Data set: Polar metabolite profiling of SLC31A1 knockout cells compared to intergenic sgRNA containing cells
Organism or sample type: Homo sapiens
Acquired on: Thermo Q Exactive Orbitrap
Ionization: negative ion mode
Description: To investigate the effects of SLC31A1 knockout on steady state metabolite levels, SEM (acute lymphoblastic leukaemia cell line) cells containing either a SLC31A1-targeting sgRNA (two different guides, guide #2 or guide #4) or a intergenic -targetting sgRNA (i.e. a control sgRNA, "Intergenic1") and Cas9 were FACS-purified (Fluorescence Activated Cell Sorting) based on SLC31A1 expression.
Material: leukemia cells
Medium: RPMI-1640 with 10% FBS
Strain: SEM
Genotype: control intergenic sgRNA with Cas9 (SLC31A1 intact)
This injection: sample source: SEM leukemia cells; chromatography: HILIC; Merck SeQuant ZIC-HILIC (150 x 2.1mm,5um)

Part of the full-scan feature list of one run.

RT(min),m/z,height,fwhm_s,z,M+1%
9.67,292.039,2.2e5,5,-,-
9.67,249.050,1.8e5,12,-,-
9.67,260.041,1.7e5,16,-,-
9.69,299.041,7.9e5,25,-,-
9.69,393.104,4.5e5,17,-,-
9.69,372.075,4.0e5,17,-,-
9.69,210.041,3.2e5,41,-,-
9.69,185.987,2.9e5,13,-,-
9.69,563.986,1.8e5,14,-,-
9.71,229.976,1.1e6,15,-,-
9.71,288.084,8.0e5,12,-,-
9.71,348.075,5.1e5,14,-,-
9.71,190.072,3.5e5,14,-,-
9.71,224.020,2.2e5,25,-,-
9.71,330.083,2.2e5,43,-,-
9.71,362.073,2.1e5,31,-,-
9.73,273.061,8.2e5,12,-,-
9.73,211.025,7.4e5,17,-,-
9.73,356.063,5.3e5,14,-,-
9.73,291.072,5.3e5,30,-,-
9.73,269.030,4.7e5,32,-,-
9.73,405.068,4.1e5,55,-,-
9.73,381.068,3.1e5,21,-,-
9.73,313.056,2.8e5,56,-,-
9.73,382.097,2.0e5,16,-,-
9.73,135.971,1.9e5,28,-,-
9.73,313.021,1.8e5,8,-,-
9.75,351.093,2.3e6,14,1,16
9.75,317.052,1.4e6,18,1,13
9.75,153.019,9.5e5,32,-,-
9.75,321.064,5.2e5,13,-,-
9.75,421.079,4.8e5,26,-,-
9.75,373.042,3.9e5,16,-,-
9.75,282.062,3.8e5,11,-,-
9.75,124.988,3.7e5,28,-,-
9.75,341.052,3.1e5,36,-,-
9.75,479.085,2.8e5,39,-,-
9.75,196.062,2.7e5,10,-,-
9.75,178.015,2.7e5,14,-,-
9.75,451.090,2.5e5,52,-,-
9.75,296.099,2.5e5,26,-,-
9.75,222.004,2.4e5,26,-,-
9.75,216.099,2.0e5,13,-,-
9.75,296.041,1.9e5,15,-,-
9.75,453.088,1.8e5,13,-,-
9.77,449.074,2.0e6,12,1,14
9.77,309.046,8.6e5,31,-,-
9.77,240.051,6.9e5,13,-,-
9.77,197.977,5.5e5,46,-,-
9.77,448.078,5.4e5,12,-,-
9.77,254.067,3.6e5,13,-,-
9.77,358.078,2.6e5,41,-,-
9.77,146.038,2.5e5,8,-,-
9.77,371.062,2.3e5,59,-,-
9.77,373.078,2.2e5,29,-,-
9.77,388.089,2.2e5,28,-,-
9.77,151.004,2.1e5,24,-,-
9.77,200.028,2.1e5,77,-,-
9.77,109.029,2.0e5,26,-,-
9.77,420.115,2.0e5,7,-,-
9.77,312.073,1.9e5,18,-,-
9.77,347.079,1.8e5,9,-,-
9.79,326.052,1.6e6,10,1,17
9.79,271.046,9.4e5,16,-,-
9.79,337.077,6.8e5,30,-,-
9.79,391.088,6.3e5,20,-,-
9.79,311.062,3.9e5,16,-,-
9.79,339.058,3.6e5,30,-,-
9.79,347.044,3.1e5,10,-,-
9.79,444.079,3.0e5,13,-,-
9.79,378.076,1.8e5,14,-,-
9.81,304.068,2.3e6,20,1,14
9.81,381.104,1.3e6,15,1,18
9.81,384.057,7.7e5,16,1,22
9.81,146.040,6.0e5,5,-,-
9.81,219.015,5.6e5,14,-,-
9.81,314.052,4.9e5,18,-,-
9.81,167.035,3.8e5,35,-,-
9.81,389.073,3.8e5,84,-,-
9.81,377.054,3.7e5,8,-,-
9.81,395.083,3.7e5,75,-,-
9.81,108.042,3.4e5,8,-,-
9.81,168.043,3.2e5,13,-,-
9.81,378.104,3.1e5,25,-,-
9.81,362.993,3.1e5,98,-,-
9.81,364.088,3.0e5,26,-,-
9.81,328.068,2.8e5,52,-,-
9.81,421.099,2.3e5,49,-,-
9.81,449.093,2.2e5,51,-,-
9.81,235.010,2.2e5,20,-,-
9.81,213.004,2.1e5,15,-,-
9.81,278.088,1.9e5,17,-,-
9.83,173.009,1.3e6,14,-,-
9.83,321.047,1.0e6,24,-,-
9.83,175.025,9.0e5,18,-,-
9.83,497.095,5.2e5,10,-,-
9.83,137.024,4.8e5,31,-,-
9.83,286.057,4.7e5,18,-,-
9.83,95.962,3.5e5,6,-,-
9.83,234.026,3.3e5,14,-,-
9.83,417.067,3.3e5,46,-,-
9.83,298.057,3.3e5,26,-,-
9.83,659.233,2.6e5,6,-,-
9.83,369.047,2.1e5,51,-,-
9.83,255.051,2.1e5,58,-,-
9.83,260.077,2.0e5,31,-,-
9.83,390.104,2.0e5,15,-,-
9.83,212.056,1.9e5,41,-,-
9.83,176.056,1.7e5,8,-,-
9.85,244.059,2.5e6,13,1,7
9.85,152.060,1.6e6,10,-,-
9.85,377.073,1.0e6,59,-,-
9.85,162.041,8.6e5,10,-,-
9.85,315.081,7.6e5,10,-,-
9.85,78.959,7.5e5,13,-,-
9.85,361.078,6.7e5,17,-,-
9.85,168.027,6.6e5,10,-,-
9.85,308.079,6.0e5,7,-,-
9.85,216.051,3.9e5,26,-,-
9.85,419.083,3.6e5,76,-,-
9.85,337.041,3.2e5,33,-,-
9.85,258.062,2.6e5,55,-,-
9.85,154.027,2.5e5,11,-,-
9.85,405.085,2.3e5,36,-,-
9.86,102.056,2.1e6,9,-,-
9.86,347.062,2.0e6,17,1,13
9.86,192.051,1.2e6,11,-,-
9.86,131.035,8.3e5,15,-,-
9.86,292.067,6.9e5,15,-,-
9.86,348.094,6.6e5,15,-,-
9.86,329.112,6.4e5,9,-,-
9.86,227.020,6.4e5,28,-,-
9.86,278.069,6.3e5,9,-,-
9.86,301.057,4.8e5,73,-,-
9.86,351.057,4.7e5,21,-,-
9.86,147.043,3.9e5,8,-,-
9.86,122.985,3.8e5,13,-,-
9.86,134.049,2.7e5,7,-,-
9.86,285.062,2.3e5,24,-,-
9.86,290.060,2.2e5,69,-,-
9.86,381.084,2.1e5,6,-,-
9.86,467.104,1.9e5,34,-,-
9.86,461.093,1.9e5,11,-,-
9.86,477.088,1.8e5,23,-,-
9.86,123.056,1.7e5,76,-,-
9.88,262.057,1.4e6,13,-,-
9.88,267.015,5.7e5,16,-,-
9.88,115.040,4.1e5,14,-,-
9.88,306.064,3.8e5,9,-,-
9.88,152.012,3.7e5,11,-,-
9.88,303.072,3.1e5,25,-,-
9.88,401.073,3.0e5,33,-,-
9.88,435.078,2.6e5,48,-,-
9.88,202.012,2.6e5,20,-,-
9.88,158.046,2.4e5,14,-,-
9.88,156.030,2.1e5,9,-,-
9.88,186.041,2.1e5,26,-,-
9.88,408.115,2.0e5,63,-,-
9.90,273.025,1.4e6,22,-,-
9.90,130.051,1.4e6,9,-,-
9.90,234.062,1.2e6,23,-,-
9.90,367.088,6.1e5,20,-,-
9.90,239.020,4.7e5,18,-,-
9.90,202.036,4.6e5,21,-,-
9.90,204.051,4.3e5,10,-,-
9.90,351.074,4.2e5,13,-,-
9.90,114.020,3.6e5,21,-,-
9.90,172.025,2.2e5,23,-,-
9.90,281.030,2.0e5,59,-,-
9.92,319.067,2.1e6,22,1,14
9.92,159.030,9.6e5,13,-,-
9.92,223.046,8.6e5,11,-,-
9.92,403.052,7.1e5,13,-,-
9.92,252.015,2.7e5,18,-,-
9.92,469.120,2.7e5,16,-,-
9.92,237.040,2.3e5,17,-,-
9.92,197.999,2.2e5,51,-,-
9.92,397.099,2.2e5,26,-,-
9.92,283.010,1.8e5,14,-,-
9.94,326.110,2.8e5,26,-,-
9.94,170.046,1.7e5,51,-,-
9.96,393.067,1.1e6,43,1,15
9.96,271.057,4.9e5,10,-,-
9.96,238.036,2.1e5,22,-,-
9.98,334.078,1.1e6,20,1,15
9.98,154.003,2.1e5,23,-,-
9.98,220.083,1.8e5,13,-,-
10.00,137.041,1.1e6,10,-,-
10.00,248.049,9.2e5,26,1,20
10.00,197.978,5.3e5,36,-,-
10.00,686.125,3.5e5,11,-,-
10.00,153.990,2.3e5,54,-,-
10.00,331.031,2.3e5,26,-,-
10.00,398.054,1.8e5,9,-,-
10.00,334.059,1.8e5,7,-,-
10.02,447.059,9.6e5,9,-,-
10.02,475.053,2.1e5,12,-,-
10.02,372.057,1.8e5,20,-,-
10.04,232.046,6.7e5,15,-,-
10.04,362.054,5.2e5,8,-,-
